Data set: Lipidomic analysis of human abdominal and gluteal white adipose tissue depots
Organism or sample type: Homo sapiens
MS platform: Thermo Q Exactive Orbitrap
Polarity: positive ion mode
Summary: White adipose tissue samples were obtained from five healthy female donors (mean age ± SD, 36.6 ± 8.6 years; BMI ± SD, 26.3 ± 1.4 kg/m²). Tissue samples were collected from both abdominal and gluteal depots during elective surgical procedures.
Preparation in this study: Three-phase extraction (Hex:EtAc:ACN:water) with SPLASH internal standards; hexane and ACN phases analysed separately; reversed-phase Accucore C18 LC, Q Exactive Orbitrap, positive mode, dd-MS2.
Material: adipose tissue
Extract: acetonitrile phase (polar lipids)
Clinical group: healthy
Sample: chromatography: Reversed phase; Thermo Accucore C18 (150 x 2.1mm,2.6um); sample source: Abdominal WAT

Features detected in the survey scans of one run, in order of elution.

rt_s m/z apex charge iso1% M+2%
1260 635.880 5.3e4 - - -
1260 372.167 5.1e4 - - -
1263 888.803 1.8e5 1 67 -
1263 893.758 1.3e5 - - -
1263 817.669 1.2e5 - - -
1263 610.542 7.5e4 - - -
1263 269.175 6.5e4 - - -
1266 532.883 5.0e4 - - -
1271 436.858 4.5e4 - - -
1274 862.787 4.3e5 1 56 -
1274 867.743 3.2e5 1 57 -
1276 417.302 5.7e4 - - -
1279 504.321 5.9e4 - - -
1279 614.573 5.2e4 - - -
1279 371.885 5.2e4 - - -
1279 261.093 4.7e4 - - -
1287 836.771 4.3e5 1 60 -
1287 841.727 4.1e5 1 48 16
1287 470.333 6.4e4 - - -
1287 448.351 5.5e4 - - -
1287 383.316 4.7e4 - - -
1290 672.527 6.3e4 - - -
1290 362.291 5.7e4 - - -
1290 582.863 5.1e4 - - -
1295 923.747 4.7e5 1 61 25
1295 930.848 1.9e5 - - -
1295 493.123 1.2e5 - - -
1295 933.790 1.1e5 - - -
1295 461.328 7.2e4 - - -
1295 896.798 7.1e4 - - -
1295 446.349 6.7e4 - - -
1298 810.755 3.9e5 1 58 -
1298 815.711 3.3e5 1 52 -
1298 928.834 1.6e5 1 66 -
1298 280.236 5.8e4 - - -
1300 411.120 7.9e4 - - -
1300 408.231 5.3e4 - - -
1300 699.797 5.2e4 - - -
1300 453.167 5.1e4 - - -
1303 577.520 9.1e4 - - -
1303 369.264 6.5e4 - - -
1303 282.280 6.1e4 - - -
1303 356.389 5.9e4 - - -
1303 538.800 4.8e4 - - -
1306 905.834 3.2e5 - - -
1306 373.296 6.4e4 - - -
1306 432.919 5.5e4 - - -
1306 372.167 5.3e4 - - -
1306 333.335 5.1e4 - - -
1306 313.097 5.0e4 - - -
1306 402.359 4.9e4 - - -
1309 263.165 6.3e4 - - -
1309 852.731 5.6e4 - - -
1309 638.573 5.3e4 - - -
1309 337.216 5.1e4 - - -
1311 427.246 6.0e4 - - -
1311 729.521 5.5e4 - - -
1314 623.305 7.3e4 - - -
1314 464.375 6.9e4 - - -
1314 696.579 6.5e4 - - -
1314 855.830 6.3e4 - - -
1314 964.786 6.0e4 - - -
1314 684.614 5.7e4 - - -
1314 486.380 5.2e4 - - -
1317 871.716 4.0e5 1 58 -
1317 582.863 7.0e4 - - -
1317 619.353 6.3e4 - - -
1317 421.889 5.5e4 - - -
1317 289.178 5.5e4 - - -
1319 561.111 8.4e4 - - -
1319 891.822 7.0e4 - - -
1319 362.291 5.9e4 - - -
1319 363.172 5.3e4 - - -
1325 325.201 5.4e4 - - -
1325 638.310 5.3e4 - - -
1328 378.901 9.6e4 - - -
1328 724.610 5.9e4 - - -
1328 426.219 5.6e4 - - -
1328 396.908 5.5e4 - - -
1330 845.701 9.9e4 - - -
1333 606.788 5.5e4 - - -
1333 272.223 5.2e4 - - -
1336 890.819 1.6e5 1 58 -
1336 895.775 1.2e5 - - -
1336 575.849 6.8e4 - - -
1336 408.919 6.1e4 - - -
1336 532.883 4.9e4 - - -
1338 406.954 6.1e4 - - -
1338 701.256 6.0e4 - - -
1338 565.820 5.2e4 - - -
1338 479.107 4.5e4 - - -
1341 843.743 1.4e5 1 64 -
1341 267.232 6.2e4 - - -
1341 699.798 5.3e4 - - -
1341 710.630 5.1e4 - - -
1341 294.241 5.1e4 - - -
1341 643.836 4.5e4 - - -
1343 635.881 6.4e4 - - -
1343 325.238 5.4e4 - - -
1346 838.787 1.4e5 1 65 -
1346 470.813 5.7e4 - - -
1349 864.803 1.6e5 1 75 -
1349 869.758 1.4e5 1 60 -
1349 930.850 1.4e5 1 62 -
1349 935.807 1.0e5 - - -
1349 888.766 6.1e4 - - -
1349 342.264 5.6e4 - - -
1349 542.929 5.4e4 - - -
1351 566.571 6.0e4 - - -
1351 255.979 4.7e4 - - -
1354 476.331 6.9e4 - - -
1354 675.416 4.9e4 - - -
1357 270.316 6.1e4 - - -
1357 453.167 4.6e4 - - -
1359 420.969 5.2e4 - - -
1362 326.233 5.9e4 - - -
1365 481.285 5.7e4 - - -
1367 925.763 1.1e5 - - -
1367 426.219 6.0e4 - - -
1370 362.291 5.7e4 - - -
1370 457.275 5.6e4 - - -
1370 846.486 5.0e4 - - -
1373 289.178 5.6e4 - - -
1373 372.167 5.2e4 - - -
1373 606.788 5.2e4 - - -
1373 642.533 5.1e4 - - -
1373 554.463 4.8e4 - - -
1375 306.243 5.9e4 - - -
1375 504.321 5.8e4 - - -
1375 415.107 5.7e4 - - -
1375 614.573 5.2e4 - - -
1375 402.358 5.2e4 - - -
1375 659.515 4.8e4 - - -
1375 376.307 4.8e4 - - -
1378 369.264 5.1e4 - - -
1378 585.478 5.1e4 - - -
1378 593.443 4.9e4 - - -
1383 699.798 5.8e4 - - -
1383 714.471 5.5e4 - - -
1386 295.212 6.4e4 - - -
1386 379.253 5.5e4 - - -
1386 852.732 5.4e4 - - -
1386 638.573 5.0e4 - - -
1386 810.720 4.8e4 - - -
1389 261.093 5.7e4 - - -
1394 593.599 6.4e4 - - -
1394 280.236 5.9e4 - - -
1394 588.552 4.6e4 - - -
1397 857.759 1.8e5 1 57 -
1397 853.806 1.3e5 - - -
1397 396.908 5.8e4 - - -
1399 905.763 5.9e4 - - -
1399 335.257 4.8e4 - - -
1399 252.204 4.5e4 - - -
1402 341.269 4.7e4 - - -
1407 371.885 5.7e4 - - -
1410 696.579 6.1e4 - - -
1410 638.310 5.7e4 - - -
1410 633.807 5.1e4 - - -
1410 450.359 4.6e4 - - -
1413 601.472 5.0e4 - - -
1415 328.257 6.5e4 - - -
1418 625.851 5.3e4 - - -
1418 465.362 5.2e4 - - -
1421 325.238 5.5e4 - - -
1421 894.810 5.5e4 - - -
1421 341.094 4.6e4 - - -
1423 904.763 6.3e4 - - -
1423 369.429 5.5e4 - - -
1423 830.809 5.2e4 - - -
1426 417.302 5.6e4 - - -
1426 409.373 5.3e4 - - -
1429 504.321 5.7e4 - - -
1429 460.293 5.1e4 - - -
1429 260.950 4.9e4 - - -
1429 271.116 4.6e4 - - -
1431 615.581 5.9e4 - - -
1431 476.331 5.7e4 - - -
1434 296.231 6.5e4 - - -
1434 396.907 5.2e4 - - -
1437 852.731 7.5e4 - - -
1437 593.599 5.9e4 - - -
1437 303.159 5.7e4 - - -
1437 833.242 5.0e4 - - -
1437 392.938 4.9e4 - - -
1439 911.805 1.4e5 - - -
1439 906.850 1.1e5 1 87 -
1439 383.316 5.2e4 - - -
1439 272.223 4.9e4 - - -
1439 420.969 4.6e4 - - -
1442 643.836 5.9e4 - - -
1442 294.241 5.8e4 - - -
1442 311.295 5.3e4 - - -
1442 313.098 5.3e4 - - -
1442 358.368 4.7e4 - - -
1445 402.358 5.1e4 - - -
1445 710.630 4.7e4 - - -
1447 269.175 6.7e4 - - -
1447 362.291 5.6e4 - - -
1447 606.788 5.6e4 - - -
